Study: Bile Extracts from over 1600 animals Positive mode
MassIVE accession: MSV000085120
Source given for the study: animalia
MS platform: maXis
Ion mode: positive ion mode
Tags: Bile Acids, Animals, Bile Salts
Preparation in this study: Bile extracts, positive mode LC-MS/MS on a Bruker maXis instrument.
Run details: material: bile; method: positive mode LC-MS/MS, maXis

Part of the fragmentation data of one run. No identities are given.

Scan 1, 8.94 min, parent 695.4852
158.9669 (6), 200.9308 (7), 200.9493 (9), 216.9193 (13), 218.9012 (12), 218.9219 (8), 226.9488 (22), 242.1650 (6), 270.9654 (6), 311.2973 (35), 312.2885 (12), 316.1863 (5), 515.4525 (5), 544.2548 (8), 569.3463 (8), 691.5034 (20), 692.4404 (14), 692.5148 (60), 693.4799 (25), 695.4833 (999)

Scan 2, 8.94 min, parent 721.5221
158.9582 (17), 165.0961 (11), 184.0723 (112), 186.8988 (13), 189.1219 (10), 200.9525 (14), 207.1467 (11), 216.9193 (26), 226.9339 (10), 226.9569 (22), 284.8253 (11), 291.2347 (12), 312.9730 (10), 718.4633 (10), 719.3253 (9), 719.3768 (12), 719.5347 (45), 721.5206 (999)

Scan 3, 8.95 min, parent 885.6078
109.0971 (11), 158.9638 (12), 200.9491 (20), 216.9242 (14), 226.9592 (34), 270.9946 (16), 455.3597 (11), 486.3684 (11), 544.2395 (14), 544.2745 (30), 575.3135 (11), 579.5273 (14), 592.8006 (13), 766.5684 (11), 815.5195 (21), 816.5422 (12), 826.4705 (12), 882.5449 (13), 882.6219 (19), 883.5593 (19), 883.6108 (37), 885.6098 (999)

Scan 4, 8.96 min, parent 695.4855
158.9624 (8), 216.9091 (9), 226.9524 (11), 311.2596 (9), 311.2948 (21), 312.2926 (13), 569.3347 (11), 609.3831 (5), 691.4877 (6), 691.5388 (6), 692.5106 (51), 693.4810 (18), 693.5149 (17), 695.4850 (999)

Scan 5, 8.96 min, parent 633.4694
107.9740 (10), 111.0497 (10), 127.0362 (10), 151.1304 (9), 155.0671 (30), 158.9623 (46), 171.0520 (15), 171.0669 (15), 184.8903 (10), 215.0844 (21), 226.8950 (9), 226.9486 (54), 232.0822 (8), 243.1286 (12), 264.2693 (20), 294.9343 (10), 304.2689 (9), 381.1927 (11), 614.5845 (9), 630.4706 (10), 631.4815 (38), 633.4696 (999)

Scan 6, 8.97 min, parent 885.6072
134.9986 (17), 200.9530 (13), 216.9283 (22), 217.0383 (12), 219.1250 (11), 226.9490 (12), 260.9131 (11), 270.0031 (11), 286.0628 (18), 336.9143 (13), 427.7980 (13), 429.3199 (12), 444.8934 (11), 514.9642 (12), 544.2625 (13), 546.0374 (12), 639.4022 (11), 649.6035 (14), 680.1700 (14), 816.5232 (14), 883.5820 (30), 885.6040 (999)

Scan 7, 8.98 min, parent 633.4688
127.0284 (13), 132.9899 (10), 142.0572 (13), 155.0683 (24), 157.0550 (14), 158.9605 (54), 171.0686 (24), 184.0737 (16), 184.8897 (15), 200.9484 (10), 226.9492 (82), 232.0847 (17), 255.2097 (10), 260.0999 (11), 491.2835 (11), 575.3941 (11), 576.5118 (10), 613.6472 (16), 614.6435 (12), 630.5413 (13), 631.4658 (36), 633.4686 (999)

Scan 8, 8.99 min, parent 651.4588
135.0028 (12), 171.0677 (9), 175.0353 (13), 216.9187 (11), 218.9145 (9), 226.9554 (19), 242.8485 (13), 252.2500 (9), 264.2695 (35), 310.8967 (10), 315.1809 (22), 320.8561 (9), 325.3126 (10), 403.2519 (11), 414.3048 (9), 525.3002 (12), 595.4102 (10), 648.3809 (9), 648.4362 (17), 648.4922 (71), 649.4597 (58), 651.4578 (999)

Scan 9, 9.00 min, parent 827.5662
158.9651 (26), 184.0708 (42), 216.9206 (63), 226.9554 (139), 227.9355 (19), 352.8813 (34), 443.2475 (18), 487.2750 (24), 488.8871 (19), 549.3318 (23), 823.5910 (51), 824.5391 (35), 824.5883 (35), 825.5485 (430), 827.5627 (999)

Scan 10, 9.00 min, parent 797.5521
184.0735 (50), 184.8841 (13), 218.9255 (17), 226.9534 (21), 340.2926 (15), 349.2168 (18), 375.1811 (12), 388.8579 (14), 426.3210 (13), 437.2064 (12), 459.1734 (16), 459.2221 (24), 486.2528 (29), 551.3399 (12), 727.3740 (13), 727.4694 (33), 728.4778 (28), 729.4725 (18), 793.5920 (23), 795.3632 (13), 795.5480 (57), 797.5515 (999)

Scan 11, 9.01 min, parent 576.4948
135.0012 (29), 157.0738 (13), 176.0608 (21), 216.9203 (25), 226.9563 (17), 254.8860 (13), 321.2235 (14), 447.2952 (13), 451.2858 (19), 573.4676 (36), 573.5582 (38), 574.4611 (36), 576.4938 (999)

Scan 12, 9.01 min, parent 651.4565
127.0362 (12), 211.1384 (11), 226.9443 (21), 227.1987 (16), 242.1625 (19), 252.2665 (17), 264.2664 (42), 267.0111 (10), 325.2258 (10), 403.2571 (16), 525.3040 (11), 580.5147 (10), 584.5146 (12), 647.4353 (17), 648.3978 (11), 648.4963 (54), 649.4578 (47), 649.4980 (32), 651.4565 (999)

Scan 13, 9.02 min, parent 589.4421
111.0527 (13), 127.0327 (33), 134.0209 (14), 171.0570 (17), 182.9023 (11), 188.0718 (20), 190.8964 (12), 199.0797 (14), 200.9527 (18), 216.9240 (11), 226.9540 (25), 242.8636 (12), 243.1258 (14), 264.2375 (22), 264.2689 (66), 265.2743 (12), 337.1499 (22), 463.3032 (15), 586.5780 (22), 587.4382 (22), 587.5372 (14), 589.4449 (999)

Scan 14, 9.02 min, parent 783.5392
146.9842 (24), 158.9630 (184), 184.0741 (241), 216.9245 (50), 226.9088 (35), 226.9527 (178), 405.3152 (88), 423.3345 (41), 576.4891 (189), 577.4190 (25), 577.4994 (63), 779.5581 (68), 780.5651 (74), 781.1890 (187), 781.3484 (30), 781.5246 (604), 783.5358 (999)

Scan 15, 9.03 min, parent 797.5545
147.9940 (17), 184.0679 (28), 200.9472 (14), 218.9156 (19), 226.9505 (18), 243.9460 (25), 255.2128 (15), 264.2600 (15), 289.2635 (15), 339.2900 (16), 413.2698 (15), 420.8942 (16), 459.2319 (42), 545.2698 (16), 576.5070 (25), 577.4872 (21), 727.4474 (36), 728.4549 (23), 729.4331 (14), 794.5940 (22), 795.5441 (46), 797.5526 (999)

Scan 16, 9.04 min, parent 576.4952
158.9626 (8), 216.9214 (13), 226.9489 (11), 242.1676 (7), 242.8483 (7), 322.2649 (10), 374.1797 (7), 374.2336 (9), 443.3088 (8), 443.3494 (7), 451.2828 (13), 573.4547 (22), 573.5495 (13), 573.5821 (23), 574.4300 (14), 574.4830 (8), 574.5809 (8), 576.4937 (999)

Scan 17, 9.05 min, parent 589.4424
111.0389 (15), 127.0388 (19), 133.0827 (16), 155.0659 (17), 158.9637 (33), 171.0650 (21), 216.9185 (24), 218.9178 (17), 243.1017 (15), 264.2738 (19), 265.2684 (19), 320.8598 (29), 337.1505 (14), 392.2148 (16), 419.2465 (15), 463.3084 (33), 574.4455 (14), 586.4830 (22), 587.4136 (18), 587.4614 (22), 587.5566 (24), 589.4410 (999)

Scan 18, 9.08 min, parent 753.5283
148.9731 (20), 158.9607 (26), 200.9509 (27), 212.8574 (21), 216.9270 (43), 217.0681 (21), 226.9532 (32), 242.1583 (25), 256.9078 (20), 270.9843 (33), 341.2921 (23), 464.0797 (20), 468.2967 (22), 683.4235 (62), 684.4291 (30), 687.8139 (20), 750.5297 (22), 750.5883 (113), 751.5242 (70), 751.5596 (84), 753.5267 (999)

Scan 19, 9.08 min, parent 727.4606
98.0488 (25), 158.9621 (22), 216.9244 (36), 226.9215 (22), 226.9538 (38), 264.2686 (124), 265.2716 (26), 320.8612 (31), 480.9258 (20), 526.2505 (32), 530.5457 (21), 576.4920 (20), 584.4933 (21), 685.4019 (26), 685.4358 (55), 723.5229 (42), 724.4457 (24), 724.5258 (94), 725.4289 (20), 725.5035 (28), 725.5404 (38), 727.4622 (999)

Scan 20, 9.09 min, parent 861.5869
134.9946 (31), 149.0654 (20), 184.0688 (21), 218.9110 (19), 226.9475 (42), 294.9409 (19), 352.8913 (25), 387.2608 (17), 420.8894 (26), 421.8673 (17), 488.8827 (18), 544.2767 (23), 726.4375 (23), 727.4660 (30), 728.4758 (32), 857.6008 (19), 857.6424 (20), 858.1818 (20), 859.1373 (18), 859.4302 (28), 859.5436 (159), 861.5895 (999)

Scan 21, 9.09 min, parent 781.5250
134.9990 (30), 158.9646 (154), 165.0161 (32), 184.0701 (58), 200.9325 (36), 200.9587 (41), 216.9212 (73), 218.9222 (32), 226.9525 (101), 244.9776 (29), 252.8745 (36), 310.9309 (28), 358.0501 (29), 375.2441 (31), 544.2673 (64), 576.4985 (146), 577.5072 (74), 695.4537 (32), 778.5908 (32), 779.4876 (117), 779.5574 (339), 781.5250 (999)

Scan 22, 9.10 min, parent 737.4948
135.0052 (25), 158.9710 (35), 172.0365 (16), 184.0384 (15), 184.0727 (52), 200.9519 (21), 226.9529 (100), 257.1005 (15), 270.9548 (19), 365.1596 (16), 430.9007 (18), 437.2519 (16), 544.2518 (39), 569.3013 (26), 602.5140 (33), 612.3728 (15), 734.4888 (18), 735.4001 (25), 735.5215 (188), 737.5001 (999)

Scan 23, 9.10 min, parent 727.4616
135.0119 (17), 158.9634 (23), 218.9116 (28), 226.9503 (40), 252.8716 (21), 264.2375 (20), 264.2671 (56), 284.2614 (19), 443.2642 (16), 526.2421 (16), 544.2672 (21), 558.4558 (19), 685.4359 (40), 686.3664 (15), 686.4349 (23), 723.5176 (50), 724.4766 (54), 724.5110 (70), 725.4858 (26), 725.5316 (29), 725.5654 (29), 727.4635 (999)

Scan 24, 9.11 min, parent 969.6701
135.0019 (43), 146.9537 (29), 226.9452 (71), 268.9655 (27), 431.8352 (26), 457.3990 (26), 576.5223 (28), 967.6777 (36), 969.6678 (999)

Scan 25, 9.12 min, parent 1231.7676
703.4039 (74), 994.6113 (83), 1026.5824 (88), 1117.6379 (124), 1118.6331 (241), 1119.6395 (199), 1120.6321 (97), 1156.6812 (149), 1157.5314 (104), 1157.6873 (900), 1158.6882 (647), 1159.6915 (285), 1160.7112 (98), 1174.7023 (79), 1175.7062 (175), 1176.6560 (87), 1176.7123 (132), 1198.7610 (367), 1199.7791 (276), 1200.7850 (70), 1214.7770 (97), 1231.7625 (999)

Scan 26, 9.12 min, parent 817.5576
158.9537 (21), 176.0676 (17), 184.0728 (132), 200.9446 (14), 216.9221 (16), 226.9525 (51), 243.9431 (15), 294.9425 (15), 344.9357 (16), 408.9055 (18), 463.2145 (26), 544.2548 (29), 545.2701 (22), 673.5397 (15), 683.4507 (23), 808.0430 (17), 813.5165 (17), 814.5090 (28), 815.4272 (50), 815.5185 (309), 815.6314 (27), 817.5580 (999)

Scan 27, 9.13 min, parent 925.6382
158.9641 (23), 226.9465 (31), 273.2308 (18), 307.2605 (17), 430.9220 (16), 544.2808 (20), 855.5497 (16), 921.5983 (28), 921.6404 (27), 922.0384 (27), 922.5791 (16), 923.6057 (18), 923.6730 (16), 925.6370 (999)

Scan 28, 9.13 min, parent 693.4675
119.9621 (20), 158.9636 (32), 169.0747 (21), 185.0761 (23), 187.1262 (22), 200.9500 (19), 216.9204 (22), 218.9213 (29), 226.9520 (47), 252.8042 (19), 311.3003 (40), 322.2515 (18), 352.9138 (19), 471.4271 (19), 690.4762 (22), 690.5153 (31), 690.5519 (30), 691.0225 (30), 691.1441 (58), 691.3213 (20), 691.5121 (236), 693.4678 (999)

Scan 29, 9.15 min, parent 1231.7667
1117.6150 (118), 1118.5559 (96), 1118.6404 (185), 1119.6331 (228), 1120.6572 (147), 1155.6743 (94), 1156.6841 (280), 1157.4958 (107), 1157.5663 (189), 1157.6902 (999), 1158.7024 (691), 1159.7129 (302), 1160.6925 (79), 1174.7089 (75), 1175.7083 (254), 1176.6909 (141), 1198.7728 (214), 1199.7733 (203), 1200.7777 (84), 1213.7664 (69), 1229.7736 (98), 1231.7694 (943)

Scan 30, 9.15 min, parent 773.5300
135.0094 (20), 158.9639 (28), 183.1019 (20), 184.0747 (71), 226.9555 (28), 647.4067 (18), 753.5324 (19), 769.5236 (19), 770.5400 (24), 771.2625 (19), 771.3256 (22), 771.4921 (428), 773.5315 (999)

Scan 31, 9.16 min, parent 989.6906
226.9492 (32), 289.2243 (13), 308.2598 (27), 327.2163 (13), 378.8111 (13), 508.3431 (13), 692.3233 (16), 767.4395 (13), 854.5427 (17), 985.6318 (14), 985.6816 (23), 986.6974 (27), 987.6511 (18), 989.6869 (999)

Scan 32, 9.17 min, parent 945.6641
135.1196 (10), 226.9532 (11), 308.2219 (8), 308.2674 (19), 415.1535 (11), 460.2178 (7), 810.6370 (9), 811.5807 (8), 942.4767 (12), 942.6294 (11), 943.6637 (12), 945.6599 (999)

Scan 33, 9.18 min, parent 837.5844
146.9785 (9), 174.1296 (8), 184.0676 (15), 221.1546 (10), 226.9026 (8), 226.9562 (10), 232.9081 (10), 247.2013 (8), 307.1975 (8), 307.2715 (12), 362.9217 (13), 778.5853 (9), 833.5187 (8), 833.5854 (13), 834.6080 (12), 835.5674 (9), 837.5854 (999)

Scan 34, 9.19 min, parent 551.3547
105.0520 (15), 111.0419 (12), 127.0360 (33), 142.9357 (20), 171.0636 (15), 216.0932 (12), 217.0740 (12), 227.1367 (26), 232.0902 (16), 252.2630 (11), 264.2642 (66), 282.2860 (13), 284.2230 (12), 306.1383 (11), 355.2827 (21), 356.2762 (13), 377.2492 (12), 425.2186 (16), 465.2462 (29), 549.3317 (23), 549.4093 (23), 551.3557 (999)

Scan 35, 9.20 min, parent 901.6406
226.9477 (5), 307.2691 (6), 897.6292 (11), 898.6420 (19), 899.6164 (13), 899.7076 (7), 901.6390 (999)

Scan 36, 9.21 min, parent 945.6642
109.0997 (10), 137.1337 (9), 226.9509 (24), 308.2707 (14), 544.2707 (11), 549.4202 (10), 751.5039 (10), 809.6421 (12), 819.5087 (8), 941.6520 (11), 942.5042 (12), 942.6406 (18), 943.6348 (38), 945.6649 (999)

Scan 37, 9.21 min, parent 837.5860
95.0815 (16), 158.9690 (30), 184.0724 (28), 226.9518 (36), 297.2348 (13), 307.2674 (21), 355.0479 (14), 780.4510 (12), 833.5767 (12), 833.6229 (17), 834.5536 (12), 834.6290 (19), 835.6104 (28), 837.5856 (999)

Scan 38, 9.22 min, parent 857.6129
226.9567 (7), 307.2639 (6), 308.2624 (7), 853.6094 (11), 854.5423 (9), 854.6122 (16), 855.0444 (6), 855.2045 (77), 855.5028 (7), 855.5748 (8), 856.0128 (5), 857.6123 (999)

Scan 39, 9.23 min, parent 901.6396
218.9175 (6), 226.9511 (6), 307.2538 (5), 308.2735 (6), 350.1731 (5), 897.5336 (6), 897.5851 (7), 897.6334 (11), 898.6394 (10), 899.5482 (6), 899.6190 (14), 899.7622 (5), 901.6368 (999)

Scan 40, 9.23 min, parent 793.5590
158.9628 (14), 176.0734 (8), 184.1378 (7), 209.0818 (7), 226.9479 (27), 252.8779 (13), 253.1224 (8), 291.1958 (8), 366.3062 (8), 373.2160 (8), 384.3284 (8), 407.3242 (15), 408.3294 (9), 425.3471 (11), 426.3393 (7), 789.4865 (12), 789.5784 (18), 790.5967 (16), 791.4440 (9), 791.5169 (12), 791.5900 (14), 793.5576 (999)

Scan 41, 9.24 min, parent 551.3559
127.0287 (13), 137.1332 (16), 142.9315 (15), 155.1443 (9), 171.0606 (14), 199.0863 (9), 217.0631 (11), 246.1059 (10), 252.2531 (10), 252.2731 (11), 264.2702 (30), 298.3188 (10), 298.3453 (32), 355.2915 (18), 356.2895 (9), 425.2209 (11), 465.2400 (15), 466.2247 (9), 548.0586 (9), 549.3557 (9), 549.4055 (17), 551.3537 (999)

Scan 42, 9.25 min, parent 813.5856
167.0546 (20), 184.0727 (18), 221.0856 (10), 225.0394 (14), 239.0931 (42), 281.0542 (9), 285.0036 (10), 299.0591 (43), 300.0531 (9), 301.0651 (7), 303.0248 (7), 344.9695 (8), 355.0690 (60), 356.0702 (18), 359.0237 (15), 418.9980 (7), 809.5767 (17), 810.4807 (11), 810.5587 (17), 811.5297 (6), 811.5848 (14), 813.5838 (999)

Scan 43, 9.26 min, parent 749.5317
158.9452 (6), 216.9230 (7), 226.9561 (9), 270.9858 (5), 307.2643 (6), 544.2607 (18), 545.2479 (6), 623.3876 (6), 683.3854 (5), 683.4391 (11), 745.5704 (6), 746.4872 (5), 746.5740 (8), 747.4540 (9), 747.5153 (8), 747.5648 (6), 747.5930 (8), 747.9744 (6), 749.5322 (999)

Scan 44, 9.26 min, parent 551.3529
127.0191 (11), 127.0354 (18), 142.9340 (19), 171.0576 (16), 188.0560 (8), 218.0803 (12), 264.2693 (24), 271.1538 (16), 282.2827 (12), 287.1487 (19), 298.3259 (15), 298.3484 (21), 329.2131 (9), 331.1512 (9), 355.2721 (9), 377.2690 (7), 425.2166 (9), 465.2534 (15), 548.4484 (7), 549.3338 (20), 549.4008 (13), 551.3525 (999)

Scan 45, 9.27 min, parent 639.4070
125.0251 (10), 142.9352 (9), 226.9501 (22), 298.0216 (10), 318.1549 (9), 331.0431 (10), 375.1738 (17), 466.7018 (9), 553.3036 (12), 636.4429 (9), 636.5016 (12), 637.3643 (13), 637.5121 (18), 639.4062 (999)

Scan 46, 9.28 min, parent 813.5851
184.0740 (10), 239.0964 (7), 299.0577 (6), 355.0699 (9), 359.0130 (6), 809.5715 (10), 810.4893 (6), 810.5800 (10), 811.5795 (12), 813.5837 (999)

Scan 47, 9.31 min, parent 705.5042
156.9854 (6), 158.9640 (9), 162.0497 (6), 165.9159 (8), 167.0660 (9), 226.9534 (33), 333.8960 (8), 430.8980 (7), 560.5091 (10), 579.3583 (11), 606.1945 (7), 639.4225 (10), 640.4016 (7), 701.4725 (11), 702.5422 (15), 703.5053 (16), 705.5014 (999)

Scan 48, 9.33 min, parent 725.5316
560.5027 (31), 561.4904 (7), 685.4395 (6), 686.4459 (5), 721.5292 (5), 722.5229 (21), 723.5344 (15), 725.5302 (999)

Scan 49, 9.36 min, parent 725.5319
560.4950 (22), 561.4987 (7), 685.4342 (5), 721.5287 (7), 722.5248 (19), 723.5283 (8), 725.5325 (999)

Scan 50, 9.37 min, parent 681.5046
417.2942 (6), 544.2703 (9), 545.2790 (6), 555.3506 (9), 560.4896 (11), 677.4984 (7), 678.4980 (29), 679.4990 (18), 681.5063 (999)

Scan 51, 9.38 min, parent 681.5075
544.2624 (7), 555.3655 (8), 678.5005 (23), 679.4575 (9), 679.5015 (9), 681.5060 (999)

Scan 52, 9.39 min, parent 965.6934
133.0903 (6), 158.9655 (20), 226.9113 (7), 226.9510 (68), 283.2609 (8), 284.2650 (12), 294.9400 (11), 362.9131 (7), 560.4982 (10), 961.6367 (7), 963.6415 (10), 965.6918 (999)

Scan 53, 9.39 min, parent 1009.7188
159.0860 (15), 200.9429 (15), 226.9542 (18), 270.9734 (16), 283.2424 (18), 283.2683 (16), 284.2729 (21), 421.2102 (12), 471.2043 (13), 491.0566 (17), 1005.1430 (15), 1005.2241 (62), 1005.8624 (13), 1006.0632 (18), 1006.2239 (152), 1006.9315 (14), 1006.9999 (16), 1007.0579 (24), 1007.2277 (229), 1007.5455 (13), 1007.6901 (15), 1009.7228 (999)

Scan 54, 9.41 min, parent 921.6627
283.2637 (16), 284.2702 (11), 854.5186 (6), 919.5740 (5), 919.6689 (6), 921.6615 (999)

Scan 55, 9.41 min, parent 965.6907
158.9666 (6), 226.9489 (19), 247.2156 (6), 283.2549 (10), 284.2715 (11), 568.5390 (7), 639.4626 (7), 682.4302 (7), 826.5358 (8), 965.6876 (999)

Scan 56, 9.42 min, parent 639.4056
637.4746 (589), 639.4055 (999)

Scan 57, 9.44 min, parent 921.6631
283.2549 (7), 854.5200 (8), 919.1431 (5), 919.6355 (7), 921.6635 (999)

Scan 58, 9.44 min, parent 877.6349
283.2631 (7), 875.6223 (7), 877.6353 (999)

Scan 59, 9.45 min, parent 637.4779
158.9486 (12), 162.0471 (11), 188.0736 (12), 200.9547 (7), 226.9461 (45), 243.1255 (8), 289.2520 (7), 299.1296 (7), 303.1274 (9), 348.9944 (7), 511.2639 (9), 511.3363 (29), 553.2727 (10), 569.3754 (7), 614.2580 (7), 633.4658 (10), 634.3645 (9), 634.4650 (37), 635.2969 (9), 635.4166 (12), 635.4579 (18), 637.4769 (999)

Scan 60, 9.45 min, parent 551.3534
142.9366 (8), 156.0684 (7), 171.0658 (14), 199.0909 (16), 216.0947 (11), 259.1190 (13), 287.1531 (10), 298.3450 (13), 331.1534 (9), 425.1804 (8), 427.3367 (8), 465.2231 (9), 466.2692 (9), 549.3596 (7), 551.3525 (999)

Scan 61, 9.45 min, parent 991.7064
140.0554 (13), 162.9735 (10), 216.8945 (12), 226.9537 (33), 294.9196 (13), 309.2754 (32), 344.8566 (11), 390.0096 (12), 560.4640 (10), 753.4384 (11), 854.4448 (10), 854.5057 (14), 855.5209 (14), 859.5269 (11), 921.6645 (18), 922.7022 (12), 988.1768 (12), 988.2370 (11), 989.1637 (20), 989.2487 (14), 990.1930 (17), 991.7077 (999)

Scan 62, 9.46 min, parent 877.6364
226.9475 (11), 283.2599 (9), 284.2574 (6), 877.6353 (999)

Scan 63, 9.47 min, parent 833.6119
158.9627 (13), 226.9480 (21), 560.5027 (6), 831.5638 (9), 833.6089 (999)
